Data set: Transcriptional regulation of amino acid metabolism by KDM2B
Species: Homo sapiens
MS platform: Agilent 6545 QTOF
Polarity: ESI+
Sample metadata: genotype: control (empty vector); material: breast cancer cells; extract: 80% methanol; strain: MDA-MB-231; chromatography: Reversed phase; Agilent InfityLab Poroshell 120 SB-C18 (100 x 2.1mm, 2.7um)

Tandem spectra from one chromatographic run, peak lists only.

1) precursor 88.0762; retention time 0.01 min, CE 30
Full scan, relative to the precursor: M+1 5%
56.0507 1
69.0706 1
70.0662 27
72.9987 3
88.0763 100

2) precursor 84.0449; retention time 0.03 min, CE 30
55.0551 2
56.0503 20
84.0454 100

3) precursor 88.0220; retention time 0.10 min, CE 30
56.0502 4
69.0706 4
70.0662 100
72.9987 9

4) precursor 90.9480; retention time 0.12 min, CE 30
55.9354 7
60.0451 4
64.0553 3
70.0662 6
71.9299 5
72.0817 100
72.9379 38
73.0852 5
83.9082 3

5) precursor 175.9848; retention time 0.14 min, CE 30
88.0222 100
114.9571 16
115.9644 9
116.9718 6
117.9801 15
130.0327 85
131.0360 5
132.9672 6
161.0086 4
161.9693 4

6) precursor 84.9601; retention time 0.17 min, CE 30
56.0503 100
57.0345 7
67.0552 4
68.0254 3
71.9526 11
84.9605 34

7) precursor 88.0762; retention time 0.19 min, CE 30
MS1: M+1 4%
56.0502 1
69.0707 1
70.0662 26
72.9988 2
88.0762 100

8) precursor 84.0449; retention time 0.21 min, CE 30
55.0551 2
56.0503 20
56.9655 1
71.9525 1
84.0454 100

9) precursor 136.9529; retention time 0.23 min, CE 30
90.9481 81
91.0551 100
118.9424 53
133.8734 29

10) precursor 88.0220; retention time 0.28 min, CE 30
56.0506 4
68.0504 3
69.0708 4
70.0662 100
72.9988 9

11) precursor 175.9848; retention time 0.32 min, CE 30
88.0222 100
89.0255 3
114.9571 13
115.9642 9
116.9718 5
117.9801 12
130.0326 81
131.0360 6
132.9670 5
161.9706 3

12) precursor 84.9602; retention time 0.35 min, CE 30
56.0503 100
56.9655 7
67.0552 5
71.9525 9
84.9604 33

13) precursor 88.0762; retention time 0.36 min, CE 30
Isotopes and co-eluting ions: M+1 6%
56.0502 1
70.0662 26
72.9988 2
88.0762 100

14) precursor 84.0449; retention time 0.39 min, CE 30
55.0551 1
56.0503 19
56.9655 1
71.9525 1
84.0454 100

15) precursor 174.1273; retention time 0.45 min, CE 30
72.9380 16
88.0223 100
90.9481 9
113.9641 30
116.9670 9
130.0327 85
141.9583 14
159.0130 48
160.0140 14
174.1268 67

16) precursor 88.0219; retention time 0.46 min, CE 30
69.0706 4
70.0662 100
72.9988 8

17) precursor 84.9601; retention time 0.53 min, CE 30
56.0503 100
56.9655 7
67.0546 4
71.9525 12
84.9604 31

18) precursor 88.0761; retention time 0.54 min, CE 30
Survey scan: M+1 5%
69.0707 1
70.0662 23
72.9987 2
88.0762 100

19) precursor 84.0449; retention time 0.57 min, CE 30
55.0551 2
56.0502 20
84.0454 100

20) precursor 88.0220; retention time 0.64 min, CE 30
56.0505 4
69.0707 4
70.0662 100
72.9988 10

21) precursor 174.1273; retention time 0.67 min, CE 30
72.9380 13
88.0222 100
90.9482 7
113.9640 28
116.9670 8
130.0326 81
141.9585 12
159.0130 46
160.0137 14
174.1268 62

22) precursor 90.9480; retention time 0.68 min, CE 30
55.9354 8
60.0456 5
65.0395 4
70.0662 7
72.0817 100
72.9379 30
73.0852 5

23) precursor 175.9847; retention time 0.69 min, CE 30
88.0221 100
89.0256 4
114.9570 12
115.9643 7
116.9727 5
117.9801 9
130.0326 82
131.0360 6
132.9672 4
161.0105 3

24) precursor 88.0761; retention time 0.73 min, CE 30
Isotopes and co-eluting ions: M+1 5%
56.0506 1
69.0707 1
70.0662 25
72.9987 3
88.0762 100

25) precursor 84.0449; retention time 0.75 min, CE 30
55.0552 2
56.0503 19
56.9655 1
84.0454 100

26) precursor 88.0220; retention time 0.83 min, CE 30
69.0707 3
70.0662 100
72.9988 8

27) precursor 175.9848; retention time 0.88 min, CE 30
88.0221 100
114.9570 15
115.9644 7
116.9728 7
117.9800 12
130.0326 96
131.0358 6
132.9672 5
161.0088 4
161.9692 3

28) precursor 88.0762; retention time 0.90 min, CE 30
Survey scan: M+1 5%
56.0502 1
70.0662 26
72.9987 2
88.0762 100

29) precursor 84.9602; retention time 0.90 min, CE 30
56.0503 100
56.9655 8
71.9525 9
84.9604 33

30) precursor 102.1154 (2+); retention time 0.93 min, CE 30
57.0582 27
58.0659 43
71.0737 100
71.5754 7
72.0817 49
84.0812 17
84.9605 5
85.0891 44
112.1130 29
129.1387 5

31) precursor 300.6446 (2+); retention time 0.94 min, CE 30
74.0607 23
86.0606 38
98.0606 12
110.0607 11
158.0815 15
176.0913 63
246.1199 12
263.1458 100
407.1906 43
425.2003 52

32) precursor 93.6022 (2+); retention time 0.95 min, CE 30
57.0582 50
58.0659 19
70.0662 9
71.0737 100
71.5753 8
72.0817 29
84.0812 16
85.0890 13
112.1129 29

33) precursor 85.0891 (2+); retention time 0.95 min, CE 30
55.0552 12
56.0503 37
57.0583 88
58.0660 9
70.0662 36
71.0738 100
71.5753 7
71.9524 4
72.0817 5
112.1129 28

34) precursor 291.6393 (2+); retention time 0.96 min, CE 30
74.0607 22
86.0605 38
98.0605 14
176.0913 56
246.1195 13
256.1348 27
263.1459 66
390.1582 15
407.1902 100
408.1862 13

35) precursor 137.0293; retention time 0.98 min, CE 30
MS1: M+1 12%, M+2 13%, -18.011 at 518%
58.0659 76
65.9915 31
71.0738 100
72.0817 60
84.0812 87
91.0551 58
104.0786 29
106.9441 36
112.1130 57
119.0187 83

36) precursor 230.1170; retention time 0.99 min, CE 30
72.0707 2
84.9604 10
96.9956 2
102.9707 1
158.0267 1
171.0814 2
200.1062 5
206.9658 1
216.9510 8
230.1181 100

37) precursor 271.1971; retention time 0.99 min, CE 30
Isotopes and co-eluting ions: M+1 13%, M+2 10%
84.9604 1
189.1564 1
201.1550 1
212.1617 1
224.1608 1
240.9163 1
241.1860 1
243.2021 8
260.9614 1
271.1969 100

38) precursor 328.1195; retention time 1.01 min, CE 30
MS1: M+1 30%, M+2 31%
98.9845 16
214.1392 100
215.1413 10
218.9845 4

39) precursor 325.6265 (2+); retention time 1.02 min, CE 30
74.0608 22
98.0607 14
176.0912 33
179.5891 23
182.0660 17
186.0806 31
195.0859 18
263.1456 100
303.1238 17
371.1515 39

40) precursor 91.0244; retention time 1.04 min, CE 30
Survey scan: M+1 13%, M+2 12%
55.9354 5
58.9990 7
70.0662 10
70.9988 11
72.0817 100
72.9379 17
73.0851 58
77.0095 6
86.0977 5
89.0087 6

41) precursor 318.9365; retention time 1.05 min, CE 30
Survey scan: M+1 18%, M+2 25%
90.9777 100
204.9579 9

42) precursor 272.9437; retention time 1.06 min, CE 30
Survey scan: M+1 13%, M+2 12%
90.9777 100
204.9580 3

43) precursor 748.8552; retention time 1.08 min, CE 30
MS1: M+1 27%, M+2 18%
90.9769 44
158.9635 47
204.9584 9
226.9525 100
272.9460 71
273.9452 8
340.9324 8

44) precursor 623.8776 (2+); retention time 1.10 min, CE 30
90.9769 45
106.9515 8
158.9635 44
216.9240 9
226.9526 100
272.9461 20
322.8857 13
362.9284 8
458.8588 18
526.8467 18

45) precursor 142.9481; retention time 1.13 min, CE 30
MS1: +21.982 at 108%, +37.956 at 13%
64.2972 23
65.8514 24
69.9723 25
82.1560 20
87.8509 21
107.7331 26
109.3873 25
115.7384 27
124.9375 100
142.9487 89

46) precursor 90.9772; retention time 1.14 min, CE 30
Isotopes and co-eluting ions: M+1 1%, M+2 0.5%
71.1221 100

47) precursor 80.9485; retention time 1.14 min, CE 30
67.4175 1
70.3989 1
71.0618 3
80.9483 100

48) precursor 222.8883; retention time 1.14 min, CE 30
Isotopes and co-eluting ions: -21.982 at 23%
96.9222 12
164.9299 100

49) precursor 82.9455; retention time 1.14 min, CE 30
82.9456 100

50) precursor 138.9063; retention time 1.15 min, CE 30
56.6581 3
70.7617 12
80.9483 100
97.7282 4
131.3619 4
134.8201 4
136.8304 3

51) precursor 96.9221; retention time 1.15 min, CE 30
72.9349 6
78.0480 5
81.0783 5
96.9222 100

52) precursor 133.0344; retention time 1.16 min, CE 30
71.3308 100
110.9146 38
126.2013 44

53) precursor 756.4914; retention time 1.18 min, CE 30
80.9488 55
82.9454 24
96.9221 100
98.9199 31
112.8960 32
256.8206 23
258.8190 17
270.7989 24
302.8285 40
360.7870 25

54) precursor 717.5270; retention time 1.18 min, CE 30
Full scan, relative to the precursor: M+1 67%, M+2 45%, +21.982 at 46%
80.9483 100
82.9455 30
96.9222 85
98.9191 30
112.8962 62
191.0405 47
302.8283 41
304.8274 31
318.8035 31
446.7692 30

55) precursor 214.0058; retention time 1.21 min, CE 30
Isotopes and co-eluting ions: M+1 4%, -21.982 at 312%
80.9484 1
96.9223 6
98.9192 4
124.9376 4
141.0006 2
158.0268 1
159.9969 1
195.9961 2
214.0055 100

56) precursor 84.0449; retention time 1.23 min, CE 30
56.0503 32
57.0345 1
84.0454 100

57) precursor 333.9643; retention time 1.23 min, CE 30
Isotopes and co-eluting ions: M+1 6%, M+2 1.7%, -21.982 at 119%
142.9485 5
164.9299 65
214.0054 100
215.0095 4
315.9556 5
333.9652 6

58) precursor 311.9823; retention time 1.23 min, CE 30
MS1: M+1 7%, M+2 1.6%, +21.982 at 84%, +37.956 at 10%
164.9299 100
191.0406 8
192.0237 8
214.0055 21

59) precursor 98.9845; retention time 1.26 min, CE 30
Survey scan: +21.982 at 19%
80.9745 3
98.9845 100

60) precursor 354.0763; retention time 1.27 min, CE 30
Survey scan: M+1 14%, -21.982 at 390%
132.9876 31
164.9298 16
180.9041 28
191.0407 28
192.0237 100
206.0566 12
244.0786 15
264.0473 14
266.8775 8
354.0771 23

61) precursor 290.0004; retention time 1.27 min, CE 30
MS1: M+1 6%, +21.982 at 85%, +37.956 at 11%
62.9827 5
124.9374 5
142.9486 66
169.9851 13
174.0135 11
174.9973 5
191.0408 7
192.0237 100
229.9786 3

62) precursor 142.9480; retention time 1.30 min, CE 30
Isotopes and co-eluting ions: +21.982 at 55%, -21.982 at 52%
69.9035 17
111.1454 20
124.9376 100
142.9482 100

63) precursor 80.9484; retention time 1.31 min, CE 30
53.0394 2
63.0003 1
65.9946 1
79.0549 3
80.9483 100

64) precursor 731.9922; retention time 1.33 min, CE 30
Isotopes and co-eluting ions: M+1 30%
266.8773 47
338.8990 23
358.9291 20
368.0113 38
380.9094 25
469.9550 20
470.9517 22
492.9402 100
631.0325 35
696.0230 39

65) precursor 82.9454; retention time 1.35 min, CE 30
55.0552 11
55.8957 1
56.0503 8
72.0434 2
80.0577 1
82.9456 100

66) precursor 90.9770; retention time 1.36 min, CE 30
55.0552 26
55.9350 6
70.0657 5
72.0818 100
72.9379 8
73.0658 40

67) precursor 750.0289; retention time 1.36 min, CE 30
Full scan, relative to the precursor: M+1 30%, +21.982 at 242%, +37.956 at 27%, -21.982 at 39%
80.9483 3
142.9486 4
222.9149 7
336.9430 4
350.9954 14
369.0041 4
405.9696 4
448.9719 100
449.9739 5
492.9388 4

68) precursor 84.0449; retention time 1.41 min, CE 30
55.0552 1
56.0503 22
57.0345 1
84.0454 100

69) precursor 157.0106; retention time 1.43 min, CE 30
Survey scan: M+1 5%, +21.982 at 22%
69.8813 8
84.0447 2
110.0719 13
141.0008 2
157.0105 100

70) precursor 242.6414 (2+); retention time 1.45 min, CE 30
84.0812 26
88.0402 88
134.0454 49
153.6125 48
185.1284 73
240.1695 34
242.6421 100
306.2157 33
351.2385 37
369.2466 41

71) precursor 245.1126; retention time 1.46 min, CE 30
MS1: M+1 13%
70.0662 100
112.0511 47
113.0545 4
148.0598 3
245.1130 28

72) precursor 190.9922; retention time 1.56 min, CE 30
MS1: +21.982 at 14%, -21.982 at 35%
57.0710 21
59.0503 9
62.9828 37
88.0402 18
93.0376 16
127.0948 14
135.0833 13
146.0272 78
177.9569 9
190.9931 100

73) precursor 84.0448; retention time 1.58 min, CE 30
55.0552 3
56.0502 20
57.0345 1
84.0454 100

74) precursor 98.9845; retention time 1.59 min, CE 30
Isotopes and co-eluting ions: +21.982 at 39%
71.0499 1
81.0707 1
98.9845 100

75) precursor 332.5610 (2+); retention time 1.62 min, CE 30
97.0289 13
123.0556 100
124.0588 6
136.0623 77
232.0842 5
348.0712 11
428.0360 6

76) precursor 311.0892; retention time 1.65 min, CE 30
76.0223 40
78.0178 100
84.0453 24
118.0128 11
130.0495 28
146.0070 18
162.0221 17
164.0172 83
181.0445 50
235.0528 20

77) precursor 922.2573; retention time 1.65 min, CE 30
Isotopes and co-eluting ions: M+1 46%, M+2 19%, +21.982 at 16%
76.0223 8
162.0217 15
179.0491 79
233.0592 20
308.0892 100
309.0920 6

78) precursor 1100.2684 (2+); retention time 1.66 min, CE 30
162.0218 28
179.0492 72
232.0836 20
233.0593 23
308.0890 100
428.0406 64
524.0569 87
525.0601 13
542.0654 55
664.1208 26

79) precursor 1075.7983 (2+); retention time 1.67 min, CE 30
162.0217 11
179.0491 36
233.0592 11
308.0891 100
309.0918 10
310.0879 3

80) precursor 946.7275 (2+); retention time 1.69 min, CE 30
136.0613 44
162.0221 33
179.0495 80
232.0836 25
233.0598 30
308.0887 100
330.0740 34
428.0398 95
524.0552 72
542.0751 34

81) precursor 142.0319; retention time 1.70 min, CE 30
56.9431 38
70.9733 32
71.9062 27
72.9379 53
80.0502 75
113.9641 68
142.0323 100

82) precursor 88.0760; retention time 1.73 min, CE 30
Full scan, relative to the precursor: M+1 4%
69.0707 1
70.0662 26
72.9988 2
88.0762 100

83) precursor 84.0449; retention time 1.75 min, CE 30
55.0551 2
56.0503 21
84.0454 100

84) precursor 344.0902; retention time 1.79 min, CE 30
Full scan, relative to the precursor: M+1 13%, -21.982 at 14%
197.0383 1
225.0709 1
241.0638 1
269.0574 9
270.0609 1
280.0756 1
298.0862 1
326.0790 19
327.0812 1
344.0940 100

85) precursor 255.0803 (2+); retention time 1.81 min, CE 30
76.0223 30
84.0454 100
130.0495 35
156.0648 95
161.0964 61
162.0218 39
174.0765 64
179.0493 53
200.5636 41
233.0584 31

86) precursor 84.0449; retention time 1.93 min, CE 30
55.0551 1
56.0503 27
84.0454 100

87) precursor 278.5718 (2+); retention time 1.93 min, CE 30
76.0400 38
84.0453 100
130.0508 93
149.0231 65
177.0327 19
179.0493 21
186.0228 30
214.0172 54
223.0761 25
251.0719 27

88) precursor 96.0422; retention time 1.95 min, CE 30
67.0552 16
68.0504 11
69.0342 8
72.0777 9
96.0450 100

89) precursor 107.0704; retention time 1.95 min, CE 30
60.0451 100
79.0550 88
80.0502 79

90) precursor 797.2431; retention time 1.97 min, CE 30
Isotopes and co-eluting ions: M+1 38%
69.9889 5
152.0322 100
153.0346 4
281.0740 17

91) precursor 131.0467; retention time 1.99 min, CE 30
84.0447 100
85.0482 16

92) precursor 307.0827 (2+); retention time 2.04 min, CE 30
76.0400 24
84.0453 99
130.0508 100
162.0216 12
177.0326 33
179.0490 27
231.0443 39
235.0221 19
243.0440 14
355.0719 15

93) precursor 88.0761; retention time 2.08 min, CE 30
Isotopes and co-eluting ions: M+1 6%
56.0502 1
58.0659 1
70.0662 24
72.9987 2
88.0762 100

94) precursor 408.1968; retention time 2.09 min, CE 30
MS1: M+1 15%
86.0970 100
87.1003 3
199.0711 3
219.1344 28
231.0442 25

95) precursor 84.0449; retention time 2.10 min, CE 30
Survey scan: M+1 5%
55.0551 1
56.0503 24
69.8972 2
84.0454 100

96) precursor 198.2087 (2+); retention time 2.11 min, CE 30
58.0660 95
70.3519 10
74.0971 36
100.0760 12
140.1440 100
141.1470 9
198.2086 21
256.2755 78
257.2784 12
282.2894 21

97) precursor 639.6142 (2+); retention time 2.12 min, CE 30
97.7355 32
136.0624 20
152.0571 19
177.0327 39
231.0442 84
289.0198 26
317.0133 31
355.0716 100
361.0018 21
409.0829 29

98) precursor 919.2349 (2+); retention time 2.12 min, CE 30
177.0332 21
211.0203 11
231.0446 43
235.0188 15
355.0765 100
356.0760 11
409.0885 20
484.1189 42
538.1364 15
613.1641 23

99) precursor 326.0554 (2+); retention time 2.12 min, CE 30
84.0454 26
98.9844 100
130.0506 29
174.9929 28
233.0255 16
239.0258 18
257.0786 27
261.5340 21
344.0210 25
378.0138 20

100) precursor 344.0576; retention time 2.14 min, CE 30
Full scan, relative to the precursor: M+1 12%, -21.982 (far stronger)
124.0364 7
152.0325 60
170.0421 100
197.0050 6
215.0159 88
216.0210 3
238.9739 5
284.0396 6
326.0456 3
344.0577 71

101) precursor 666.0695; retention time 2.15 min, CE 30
152.0323 12
170.0417 42
215.0158 19
231.0446 12
288.0671 15
289.0198 20
344.0580 100
345.0649 12
359.9955 13
362.0122 14

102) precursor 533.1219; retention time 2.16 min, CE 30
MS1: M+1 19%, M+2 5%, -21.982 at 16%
152.0322 15
170.0420 53
215.0155 22
344.0582 100
345.0649 4

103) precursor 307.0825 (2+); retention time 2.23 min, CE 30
76.0400 22
84.0454 95
130.0508 100
162.0216 27
177.0325 29
179.0491 42
231.0442 34
233.0592 13
235.0218 15
355.0711 12

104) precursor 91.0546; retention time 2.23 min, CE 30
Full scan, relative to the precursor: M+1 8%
52.9319 1
60.0451 2
65.0395 12
70.0662 1
72.0818 20
72.9379 3
73.0852 1
91.0551 100

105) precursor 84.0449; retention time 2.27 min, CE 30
55.0551 1
56.0502 18
84.0454 100

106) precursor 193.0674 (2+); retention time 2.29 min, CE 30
56.0503 44
76.0224 4
88.0402 28
89.9408 8
107.9507 6
136.0624 100
146.0271 6
170.0650 68
170.5668 13
284.0792 18

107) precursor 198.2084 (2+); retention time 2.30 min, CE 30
58.0659 100
70.2463 15
74.0971 34
100.0760 12
140.1439 98
152.0712 19
198.2082 19
256.2753 72
257.2784 13
282.2892 11

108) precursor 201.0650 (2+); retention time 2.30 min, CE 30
56.0503 31
74.0246 27
102.0552 9
136.0624 100
137.0674 4
192.5521 13
300.0785 9
310.0988 3

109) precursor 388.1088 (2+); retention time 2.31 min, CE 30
74.0064 27
76.0400 27
84.0454 47
130.0508 100
134.0276 26
136.0623 100
177.0326 40
231.0443 27
243.0439 28
355.0714 23

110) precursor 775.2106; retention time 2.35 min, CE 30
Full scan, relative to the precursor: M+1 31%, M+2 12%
130.0495 26
177.0327 100
194.0821 15
231.0445 58
235.0224 13
238.0728 26
243.0442 23
256.0804 20
355.0714 24
421.0889 23

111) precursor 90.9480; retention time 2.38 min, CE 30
56.0506 3
60.0451 9
70.0662 7
72.0817 100
72.9379 9
73.0846 5

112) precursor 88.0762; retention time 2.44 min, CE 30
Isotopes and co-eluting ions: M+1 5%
56.0506 1
69.0707 1
70.0662 25
72.9988 2
88.0762 100

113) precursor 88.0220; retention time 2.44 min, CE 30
69.0709 4
70.0662 100
72.9988 7

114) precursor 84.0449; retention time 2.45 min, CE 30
55.0552 1
56.0503 19
84.0454 100

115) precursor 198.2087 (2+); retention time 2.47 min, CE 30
58.0660 87
71.7976 8
74.0971 43
83.0862 13
100.0760 13
140.1439 100
198.2082 24
256.2755 74
257.2784 12
282.2892 11

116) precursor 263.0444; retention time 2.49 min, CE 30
86.0970 100
132.1018 96
158.0263 3
173.9484 4

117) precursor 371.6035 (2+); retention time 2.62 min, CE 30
71.0864 33
74.0064 24
76.0400 24
84.0454 72
129.0551 26
130.0494 100
177.0328 36
231.0444 31
308.0892 37
355.0710 21

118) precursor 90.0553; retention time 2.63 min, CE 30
58.0299 4
60.0451 6
70.0662 6
71.0692 15
72.0818 100
72.9379 5
